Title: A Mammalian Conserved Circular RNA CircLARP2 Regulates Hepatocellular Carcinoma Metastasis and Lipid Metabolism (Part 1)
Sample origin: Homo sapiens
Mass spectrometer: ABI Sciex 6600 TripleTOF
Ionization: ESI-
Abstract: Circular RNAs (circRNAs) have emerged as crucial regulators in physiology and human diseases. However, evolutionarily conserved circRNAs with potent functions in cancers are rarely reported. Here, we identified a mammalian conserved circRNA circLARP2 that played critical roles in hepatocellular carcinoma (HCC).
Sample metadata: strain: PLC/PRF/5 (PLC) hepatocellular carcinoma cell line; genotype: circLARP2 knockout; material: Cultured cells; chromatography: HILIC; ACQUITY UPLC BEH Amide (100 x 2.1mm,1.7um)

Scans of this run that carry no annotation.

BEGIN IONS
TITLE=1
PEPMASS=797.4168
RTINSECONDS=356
259.0821 4
326.1125 4
479.2663 4
497.2646 15
727.3792 28
728.3799 4
736.0414 4
757.3354 4
757.3741 19
757.4205 4
758.3837 4
767.3877 4
779.3920 4
787.3677 8
787.3953 8
797.4143 100
END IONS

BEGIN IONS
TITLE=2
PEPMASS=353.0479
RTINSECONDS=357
59.0076 50
59.0152 100
75.0133 100
85.0276 50
116.0185 50
188.9392 100
195.0506 50
END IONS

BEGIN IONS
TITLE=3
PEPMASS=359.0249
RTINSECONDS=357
59.0141 100
74.0260 100
118.0524 50
218.1239 100
272.0926 50
END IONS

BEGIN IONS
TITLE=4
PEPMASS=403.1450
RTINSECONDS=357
118.0509 100
153.0332 100
155.0509 100
171.0746 50
179.0461 50
215.1087 50
230.9922 50
253.0898 100
253.1032 50
265.0966 50
272.1019 50
315.1155 50
359.1746 100
359.1853 50
END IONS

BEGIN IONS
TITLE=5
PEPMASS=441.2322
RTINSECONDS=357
71.0155 50
89.0227 50
114.0548 50
179.0555 50
210.0607 100
210.0749 100
212.1369 100
212.1533 50
221.0577 50
END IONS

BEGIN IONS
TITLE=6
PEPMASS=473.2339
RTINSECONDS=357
144.0687 33
303.0461 33
323.9719 33
347.9329 33
359.8647 33
429.8858 33
443.2142 100
443.2350 33
473.2347 67
END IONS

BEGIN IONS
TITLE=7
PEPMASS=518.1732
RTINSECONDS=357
117.0150 25
118.0463 25
135.0268 100
224.0637 50
398.1920 25
443.2172 25
END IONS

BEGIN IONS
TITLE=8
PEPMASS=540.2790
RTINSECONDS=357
259.0958 25
298.1494 25
298.1615 13
348.9847 13
372.1900 13
540.2722 100
END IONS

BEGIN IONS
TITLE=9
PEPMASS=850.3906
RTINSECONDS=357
61.9878 25
497.2710 25
540.2526 25
540.2885 50
624.0643 25
727.3528 50
757.3549 25
757.4168 50
758.3800 25
787.3719 100
787.3955 25
787.4192 75
788.4329 25
806.9979 25
850.3804 50
END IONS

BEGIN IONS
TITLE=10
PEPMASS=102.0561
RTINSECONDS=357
61.9900 100
END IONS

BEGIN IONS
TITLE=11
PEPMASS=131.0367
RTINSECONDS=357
87.0438 100
END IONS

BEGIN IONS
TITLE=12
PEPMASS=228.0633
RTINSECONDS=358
69.0097 9
75.9435 19
76.9473 19
78.9608 100
79.9590 19
96.0144 9
96.9709 9
148.0218 38
148.0355 28
152.9897 9
154.0256 19
END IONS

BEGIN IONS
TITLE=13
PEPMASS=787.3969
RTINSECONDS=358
259.0980 8
289.1107 6
480.2513 6
497.2679 42
498.2710 6
498.2899 6
709.3701 6
725.3306 6
727.3718 100
728.3688 23
739.3581 14
757.3743 76
758.3917 11
769.3782 8
END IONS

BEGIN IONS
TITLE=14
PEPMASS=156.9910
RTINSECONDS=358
59.0152 100
74.0260 5
75.0255 5
END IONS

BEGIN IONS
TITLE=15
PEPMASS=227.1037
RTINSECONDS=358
59.0120 100
102.0559 50
113.0337 50
128.0319 100
END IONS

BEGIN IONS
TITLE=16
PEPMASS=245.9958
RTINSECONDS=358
62.9897 33
74.0236 33
78.9633 33
87.0583 67
88.0391 33
100.0207 100
101.0732 33
105.0155 33
114.0383 33
141.0623 33
END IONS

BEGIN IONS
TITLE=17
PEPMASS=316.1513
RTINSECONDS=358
74.0199 67
78.9545 33
82.0278 33
89.0360 33
112.0424 100
118.0494 33
123.0492 33
128.0733 33
132.0424 33
143.1174 33
171.0067 33
173.0505 33
187.1030 33
197.1245 33
223.0952 33
254.1572 67
END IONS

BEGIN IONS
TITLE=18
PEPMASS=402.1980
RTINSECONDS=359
108.0056 50
118.0494 50
155.0475 50
158.0838 100
180.0648 50
358.1555 50
END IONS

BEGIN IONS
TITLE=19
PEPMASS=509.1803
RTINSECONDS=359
72.9947 33
118.0509 100
119.0331 33
179.0556 33
195.0487 33
198.1220 33
259.0596 33
288.0963 33
289.0654 67
374.9494 33
420.9682 67
491.1579 33
END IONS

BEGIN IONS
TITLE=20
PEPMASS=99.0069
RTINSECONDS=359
59.0152 100
82.9505 25
END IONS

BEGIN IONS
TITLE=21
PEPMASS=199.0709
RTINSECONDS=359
74.0260 100
116.9299 100
END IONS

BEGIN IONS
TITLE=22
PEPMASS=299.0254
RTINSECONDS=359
42.9994 50
59.0119 50
74.0284 100
96.0378 50
118.0463 50
120.9663 50
138.9722 50
145.0046 50
173.0153 50
263.0051 100
280.9974 50
END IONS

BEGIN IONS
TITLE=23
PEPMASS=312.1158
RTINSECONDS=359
74.0235 76
100.0164 19
118.0448 19
118.0555 57
127.0829 19
171.0783 100
END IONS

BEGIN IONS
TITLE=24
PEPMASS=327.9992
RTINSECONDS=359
74.0272 50
88.0390 50
89.0412 50
113.0695 50
118.0509 100
143.0501 100
END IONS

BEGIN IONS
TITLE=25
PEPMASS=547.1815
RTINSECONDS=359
118.0493 20
119.0346 40
143.0367 40
164.0432 80
179.0611 100
200.0451 20
263.0803 20
441.0130 20
466.0603 20
END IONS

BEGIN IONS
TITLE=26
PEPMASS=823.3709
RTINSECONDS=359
164.0468 40
497.2677 20
602.2975 40
679.9551 20
727.3527 40
757.3702 100
757.4050 40
758.4031 20
787.3677 60
788.3735 40
788.3853 20
823.3659 40
END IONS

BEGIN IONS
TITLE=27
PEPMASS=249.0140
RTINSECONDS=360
61.9911 100
62.9908 13
74.0247 13
END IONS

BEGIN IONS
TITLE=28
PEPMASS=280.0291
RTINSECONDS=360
61.9867 33
72.0112 33
74.0235 67
75.0072 100
85.0315 33
89.0253 33
99.0058 33
129.0179 33
169.9498 33
177.0437 67
195.0466 67
END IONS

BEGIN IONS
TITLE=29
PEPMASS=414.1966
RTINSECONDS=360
87.0071 100
88.0430 100
118.0555 50
145.0943 50
154.0569 50
170.0891 50
201.0858 50
202.0854 50
256.1323 50
307.9333 50
397.2112 50
END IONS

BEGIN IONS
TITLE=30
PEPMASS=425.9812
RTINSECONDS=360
114.0518 50
122.9884 50
125.0964 50
169.0845 50
201.1177 100
224.0805 50
414.1831 50
END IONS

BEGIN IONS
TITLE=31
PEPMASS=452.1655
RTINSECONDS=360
104.0357 100
127.0496 100
153.0679 100
201.1018 100
228.9274 100
302.1172 100
END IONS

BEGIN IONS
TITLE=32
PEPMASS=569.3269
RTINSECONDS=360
265.1698 25
327.2096 25
328.1609 25
341.1853 50
364.9765 25
383.9433 25
489.2165 25
495.2081 25
495.7054 25
501.2173 25
510.1595 25
551.3117 75
569.3320 100
END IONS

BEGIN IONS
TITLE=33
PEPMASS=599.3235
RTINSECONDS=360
129.0706 50
193.1009 100
214.0363 50
217.1164 50
270.1422 50
473.9685 50
510.9342 50
525.2463 50
569.3018 50
END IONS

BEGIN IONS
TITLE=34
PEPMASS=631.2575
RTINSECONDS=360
259.0889 100
543.9887 33
599.3148 33
600.3265 33
613.2439 33
END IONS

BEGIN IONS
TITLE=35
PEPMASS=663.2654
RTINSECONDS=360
512.1673 9
519.0175 9
530.1882 9
575.1807 9
575.2178 9
601.2186 18
619.1875 9
619.2225 27
619.2469 27
663.2665 100
END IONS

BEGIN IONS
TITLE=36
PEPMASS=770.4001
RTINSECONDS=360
259.0866 15
426.0110 15
548.0897 15
663.2340 15
663.2629 30
663.2847 15
770.4034 100
END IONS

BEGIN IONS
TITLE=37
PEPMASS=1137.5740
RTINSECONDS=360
259.0912 7
1078.1243 7
1093.5242 20
1094.0260 7
1133.9823 7
1137.5576 100
END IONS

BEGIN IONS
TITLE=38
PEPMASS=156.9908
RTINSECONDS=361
59.0173 100
END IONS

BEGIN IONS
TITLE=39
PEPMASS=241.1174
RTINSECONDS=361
59.0152 100
71.0155 33
72.9923 33
78.9607 100
114.9720 67
120.9679 33
END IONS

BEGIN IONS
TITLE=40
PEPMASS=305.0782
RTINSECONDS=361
56.0525 6
59.0119 11
62.9897 22
74.0247 32
100.0389 17
118.0539 100
137.0689 6
141.0172 11
147.0609 6
160.0100 6
164.0360 17
186.0129 6
END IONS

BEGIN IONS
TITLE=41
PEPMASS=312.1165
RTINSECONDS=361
74.0247 33
78.9595 67
100.0361 33
118.0524 100
144.0485 33
164.0324 33
164.0450 33
171.0820 67
END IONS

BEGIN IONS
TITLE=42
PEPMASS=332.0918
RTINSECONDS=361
41.9991 33
78.9582 67
88.0417 67
100.0024 33
109.0390 33
113.0725 33
115.0820 33
115.0911 33
128.0351 67
145.0536 33
166.0958 33
167.0461 33
171.0011 100
171.0139 67
188.9391 33
327.1664 33
END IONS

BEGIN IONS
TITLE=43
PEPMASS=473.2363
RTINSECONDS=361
61.9867 9
78.9582 28
88.0417 9
153.0001 19
171.0084 28
216.1052 9
229.1252 19
343.8952 9
429.2043 100
END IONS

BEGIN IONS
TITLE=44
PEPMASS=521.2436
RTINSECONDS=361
74.0332 50
101.0251 50
116.0700 50
183.0714 50
200.0570 100
211.1210 50
227.0688 50
256.1367 100
385.1943 50
429.1897 100
429.2130 50
477.1983 50
477.2198 100
END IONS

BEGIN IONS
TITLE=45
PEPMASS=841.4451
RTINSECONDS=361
256.1188 100
429.2014 100
477.1860 100
797.3747 100
797.3985 100
END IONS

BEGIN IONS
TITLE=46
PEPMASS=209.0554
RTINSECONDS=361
59.0119 25
59.0173 25
75.0133 75
78.9607 100
85.0263 50
87.0110 25
89.0214 50
129.0179 25
END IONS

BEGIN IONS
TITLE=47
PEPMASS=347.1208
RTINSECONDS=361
59.0130 100
85.0069 100
88.0351 100
115.0534 100
156.0726 100
179.0536 100
188.9334 100
255.1056 100
259.0256 100
315.1603 100
END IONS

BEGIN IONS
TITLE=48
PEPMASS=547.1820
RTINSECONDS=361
89.0253 20
119.0377 60
119.0423 40
161.0479 40
164.0378 100
164.0540 20
179.0611 60
185.0406 20
263.0757 20
284.1152 20
367.0814 20
372.2089 20
384.1828 40
414.2002 20
428.2122 60
458.2127 20
504.2198 20
504.2324 20
END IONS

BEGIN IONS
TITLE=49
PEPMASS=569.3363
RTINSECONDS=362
164.0450 25
179.0574 100
267.0839 25
293.2083 25
327.2045 50
341.1776 50
384.1746 25
409.9986 25
450.1842 50
524.7473 25
548.2707 50
569.3287 75
END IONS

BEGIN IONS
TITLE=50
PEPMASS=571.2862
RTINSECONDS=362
78.9582 14
118.0509 28
127.0464 14
200.0570 14
207.0432 14
309.1526 14
327.1943 14
341.1776 14
346.0457 28
346.0535 14
367.9839 14
569.2918 14
569.3354 14
571.2850 100
END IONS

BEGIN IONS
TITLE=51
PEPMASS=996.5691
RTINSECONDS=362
571.2715 22
891.0356 11
996.5742 100
END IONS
